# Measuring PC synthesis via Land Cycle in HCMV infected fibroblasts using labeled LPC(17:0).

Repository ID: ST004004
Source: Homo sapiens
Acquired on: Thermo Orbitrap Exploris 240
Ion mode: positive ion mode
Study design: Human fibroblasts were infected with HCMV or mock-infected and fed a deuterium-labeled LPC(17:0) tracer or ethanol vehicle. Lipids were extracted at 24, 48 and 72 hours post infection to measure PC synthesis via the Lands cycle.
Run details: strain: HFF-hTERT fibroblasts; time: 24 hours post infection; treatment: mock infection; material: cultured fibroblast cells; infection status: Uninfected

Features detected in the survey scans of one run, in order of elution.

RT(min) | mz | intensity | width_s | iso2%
12.85 | 1064.9587 | 9.5e4 | 10 | -
12.85 | 1375.2975 | 8.0e4 | 3 | -
12.87 | 836.8061 | 1.3e5 | 6 | -
12.87 | 734.6809 | 9.4e4 | 4 | -
12.88 | 920.9010 | 1.2e5 | 5 | -
12.89 | 892.8330 | 6.0e5 | 6 | -
12.89 | 772.6970 | 2.7e5 | 5 | 20
12.89 | 856.7906 | 2.6e5 | 4 | 16
12.89 | 777.6522 | 1.6e5 | 4 | -
12.89 | 978.9330 | 1.1e5 | 4 | -
12.93 | 867.7777 | 7.9e4 | 6 | -
12.94 | 862.8224 | 1.5e5 | 5 | -
12.94 | 1345.1460 | 8.0e4 | 20 | -
12.95 | 806.7751 | 5.2e5 | 5 | 19
12.95 | 918.8486 | 2.5e5 | 8 | -
12.95 | 946.9167 | 1.3e5 | 6 | -
12.96 | 722.6813 | 5.0e5 | 6 | 16
12.96 | 727.6364 | 4.1e5 | 5 | 14
12.96 | 1002.9407 | 2.1e5 | 9 | 23
12.96 | 792.7595 | 8.8e4 | 4 | -
13.01 | 885.7882 | 8.6e5 | 4 | 18
13.01 | 956.8640 | 4.9e5 | 11 | -
13.01 | 961.8190 | 1.2e5 | 8 | 32
13.01 | 901.7623 | 9.6e4 | 4 | -
13.01 | 905.7569 | 7.7e4 | 43 | -
13.02 | 950.9108 | 5.5e5 | 5 | 26
13.02 | 1040.9576 | 2.7e5 | 9 | 26
13.02 | 922.8796 | 2.6e5 | 5 | 26
13.02 | 937.8986 | 9.9e4 | 5 | -
13.02 | 798.7124 | 8.3e4 | 5 | -
13.06 | 1347.1583 | 9.7e4 | 8 | -
13.06 | 945.8673 | 9.0e4 | 8 | -
13.07 | 715.6368 | 1.2e5 | 4 | -
13.07 | 794.7754 | 8.2e4 | 5 | -
13.09 | 976.9264 | 7.8e5 | 5 | 22
13.09 | 832.7908 | 6.5e5 | 6 | 21
13.09 | 948.8952 | 4.7e5 | 5 | -
13.09 | 982.8791 | 2.7e5 | 14 | -
13.09 | 927.7775 | 1.5e5 | 5 | 27
13.09 | 1066.9735 | 9.5e4 | 9 | -
13.09 | 790.7439 | 8.4e4 | 5 | -
13.09 | 819.7783 | 8.3e4 | 5 | -
13.10 | 753.6521 | 4.8e5 | 5 | 24
13.11 | 748.6969 | 9.1e5 | 5 | 17
13.12 | 818.7751 | 1.3e5 | 5 | -
13.15 | 937.8195 | 2.7e5 | 6 | 20
13.16 | 932.8640 | 9.3e5 | 6 | 25
13.16 | 1016.9579 | 6.7e5 | 4 | 25
13.16 | 1002.9425 | 1.4e5 | 5 | -
13.18 | 974.9100 | 8.3e4 | 8 | -
13.21 | 774.7127 | 3.2e5 | 5 | 17
13.21 | 894.8487 | 7.8e4 | 8 | -
13.22 | 779.6678 | 1.8e5 | 4 | 19
13.23 | 858.8063 | 2.4e5 | 5 | 21
13.25 | 963.8349 | 1.0e5 | 8 | -
13.26 | 703.6366 | 1.3e5 | 5 | -
13.27 | 994.8583 | 9.6e4 | 4 | -
13.27 | 782.7745 | 8.6e4 | 5 | -
13.28 | 958.8795 | 6.4e5 | 11 | -
13.28 | 1042.9736 | 3.9e5 | 6 | 28
13.28 | 948.9325 | 1.8e5 | 3 | -
13.28 | 1004.9592 | 9.9e4 | 4 | -
13.28 | 864.8377 | 9.3e4 | 5 | -
13.28 | 1028.9592 | 9.1e4 | 6 | -
13.28 | 1078.9525 | 8.5e4 | 3 | -
13.28 | 1457.2716 | 7.9e4 | 3 | 77
13.28 | 964.8383 | 7.7e4 | 8 | -
13.31 | 729.6522 | 6.2e5 | 5 | 18
13.31 | 724.6969 | 5.6e5 | 5 | 16
13.31 | 369.3516 | 4.2e5 | 6 | -
13.31 | 794.7753 | 1.3e5 | 5 | -
13.31 | 766.7437 | 7.8e4 | 4 | -
13.31 | 745.6262 | 7.5e4 | 4 | -
13.32 | 808.7908 | 7.2e5 | 5 | 20
13.32 | 1373.1773 | 1.1e5 | 10 | 107
13.33 | 984.8948 | 2.8e5 | 15 | -
13.34 | 946.8799 | 1.7e5 | 9 | -
13.34 | 1068.9894 | 1.4e5 | 7 | 29
13.34 | 1030.9737 | 9.1e4 | 5 | -
13.40 | 992.9578 | 1.0e6 | 6 | 26
13.40 | 750.7125 | 3.8e5 | 6 | 18
13.40 | 913.8196 | 3.7e5 | 6 | 24
13.40 | 834.8062 | 3.2e5 | 6 | 20
13.40 | 755.6680 | 2.7e5 | 6 | 17
13.40 | 978.9422 | 2.1e5 | 6 | 20
13.40 | 950.9108 | 1.1e5 | 6 | -
13.46 | 972.8963 | 1.1e5 | 8 | -
13.48 | 1018.9737 | 3.0e5 | 4 | 30
13.48 | 1091.8069 | 9.9e4 | 4 | -
13.48 | 939.8351 | 8.0e4 | 6 | 41
13.49 | 934.8798 | 3.9e5 | 6 | 27
13.52 | 738.7125 | 7.8e4 | 4 | -
13.53 | 818.7752 | 1.0e5 | 4 | -
13.53 | 743.6678 | 8.2e4 | 4 | -
13.54 | 776.7281 | 8.5e5 | 4 | 19
13.54 | 860.8220 | 7.4e5 | 4 | 21
13.54 | 960.8952 | 7.2e5 | 8 | 30
13.54 | 781.6834 | 5.3e5 | 5 | 19
13.54 | 1044.9894 | 4.2e5 | 6 | 29
13.54 | 369.3517 | 1.6e5 | 4 | -
13.54 | 846.8063 | 1.3e5 | 4 | 26
13.54 | 803.7391 | 9.6e4 | 4 | -
13.54 | 1030.9751 | 9.3e4 | 7 | -
13.54 | 797.6568 | 7.9e4 | 4 | -
13.55 | 965.8509 | 1.4e5 | 6 | 39
13.59 | 987.9139 | 3.0e5 | 11 | -
13.59 | 1072.0083 | 1.9e5 | 8 | -
13.61 | 991.8663 | 9.1e4 | 8 | 35
13.63 | 986.9106 | 4.2e5 | 11 | -
13.64 | 1071.0052 | 2.3e5 | 8 | -
13.64 | 1129.3157 | 1.3e5 | 4 | -
13.64 | 1401.2086 | 9.1e4 | 21 | -
13.64 | 1073.0123 | 9.1e4 | 10 | -
13.70 | 922.8575 | 2.7e5 | 5 | 16
13.70 | 1006.9520 | 2.2e5 | 4 | 28
13.70 | 1402.2130 | 1.0e5 | 12 | 87
13.70 | 1097.0212 | 8.4e4 | 8 | -
13.70 | 927.8140 | 8.4e4 | 6 | -
13.72 | 974.9113 | 8.6e4 | 9 | -
13.75 | 369.3516 | 8.4e5 | 5 | -
13.75 | 822.8064 | 3.4e5 | 5 | 24
13.75 | 948.8724 | 3.0e5 | 5 | 20
13.75 | 1032.9672 | 2.3e5 | 5 | 21
13.75 | 794.7752 | 2.2e5 | 5 | 19
13.75 | 773.6573 | 1.4e5 | 4 | -
13.75 | 1492.3771 | 9.8e4 | 3 | 57
13.75 | 953.8294 | 8.8e4 | 5 | -
13.75 | 1012.9266 | 8.7e4 | 9 | -
13.75 | 808.7895 | 8.5e4 | 5 | -
13.75 | 975.9160 | 7.7e4 | 8 | -
13.75 | 1059.0047 | 7.6e4 | 7 | -
13.79 | 936.8957 | 1.6e5 | 6 | 22
13.79 | 1020.9903 | 1.3e5 | 4 | 34
13.82 | 778.7438 | 4.6e5 | 5 | 18
13.82 | 862.8375 | 4.3e5 | 4 | 21
13.82 | 848.8218 | 9.4e4 | 3 | -
13.83 | 962.9104 | 3.7e5 | 8 | -
13.83 | 783.6992 | 3.0e5 | 5 | 17
13.83 | 1047.0049 | 2.1e5 | 6 | 35
13.83 | 967.8661 | 7.7e4 | 5 | -
13.87 | 968.8670 | 7.7e4 | 9 | -
13.93 | 988.9262 | 4.3e5 | 6 | 33
13.93 | 1202.8336 | 8.0e4 | 4 | -
13.94 | 1073.0210 | 3.5e5 | 4 | 34
13.94 | 771.6993 | 1.2e5 | 5 | -
13.94 | 993.8821 | 1.1e5 | 6 | -
13.94 | 1429.2403 | 9.6e4 | 3 | -
13.94 | 1059.0063 | 8.9e4 | 6 | -
13.95 | 850.8377 | 1.5e5 | 5 | -
13.95 | 766.7440 | 1.2e5 | 6 | -
13.98 | 1014.9423 | 1.5e5 | 6 | 38
13.99 | 1099.0362 | 1.5e5 | 6 | -
14.04 | 904.9419 | 1.0e5 | 5 | -
14.06 | 680.4803 | 7.6e4 | 18 | -
14.13 | 759.6993 | 2.5e5 | 4 | 15
14.13 | 839.8410 | 1.9e5 | 5 | -
14.14 | 754.7433 | 1.4e5 | 4 | -
14.16 | 369.3516 | 6.3e5 | 5 | -
14.16 | 850.8374 | 3.1e5 | 4 | -
14.16 | 838.8376 | 2.6e5 | 5 | -
14.16 | 822.8061 | 1.7e5 | 4 | -
14.16 | 1049.0207 | 1.1e5 | 4 | -
14.16 | 801.6887 | 9.2e4 | 5 | -
14.17 | 785.7147 | 9.0e5 | 5 | 18
14.17 | 807.7705 | 1.4e5 | 4 | -
14.17 | 964.9260 | 1.3e5 | 4 | -
14.17 | 750.5593 | 9.6e4 | 5 | -
14.19 | 946.8789 | 8.7e4 | 9 | -
14.23 | 990.9419 | 2.1e5 | 6 | 23
14.23 | 1075.0363 | 2.0e5 | 4 | 36
14.23 | 685.6165 | 8.7e4 | 18 | -
14.24 | 1101.0521 | 9.3e4 | 7 | -
14.26 | 1016.9583 | 1.2e5 | 8 | -
14.42 | 982.8787 | 1.7e5 | 8 | -
14.42 | 980.8637 | 1.4e5 | 4 | -
14.42 | 959.8827 | 1.1e5 | 9 | -
14.42 | 934.8783 | 1.0e5 | 3 | -
14.50 | 1366.1490 | 1.8e5 | 4 | -
14.51 | 1281.0519 | 2.0e5 | 4 | 51
14.52 | 1365.1457 | 1.2e5 | 4 | -
14.55 | 787.7306 | 1.6e5 | 5 | 23
14.56 | 866.8688 | 2.2e5 | 4 | 21
14.56 | 369.3517 | 1.7e5 | 4 | -
14.56 | 782.7746 | 1.3e5 | 4 | -
14.56 | 892.8842 | 8.8e4 | 4 | -
14.57 | 808.7907 | 8.7e4 | 4 | -
14.86 | 959.8830 | 1.2e5 | 7 | -
15.19 | 1333.2559 | 9.0e4 | 6 | -
15.22 | 1331.2495 | 1.7e5 | 5 | -
15.35 | 988.9230 | 1.1e5 | 18 | -
15.45 | 983.8829 | 8.3e4 | 13 | -
15.45 | 981.8668 | 7.9e4 | 11 | -
15.56 | 783.7269 | 8.4e4 | 12 | -
16.00 | 961.8984 | 1.3e5 | 21 | -
16.23 | 985.8985 | 1.3e5 | 9 | -
16.29 | 750.5588 | 1.0e5 | 3 | -
16.30 | 984.8942 | 1.7e5 | 4 | -
16.30 | 987.9135 | 1.2e5 | 4 | -
16.39 | 647.5222 | 1.2e5 | 291 | -
16.39 | 497.3817 | 1.0e5 | 241 | -
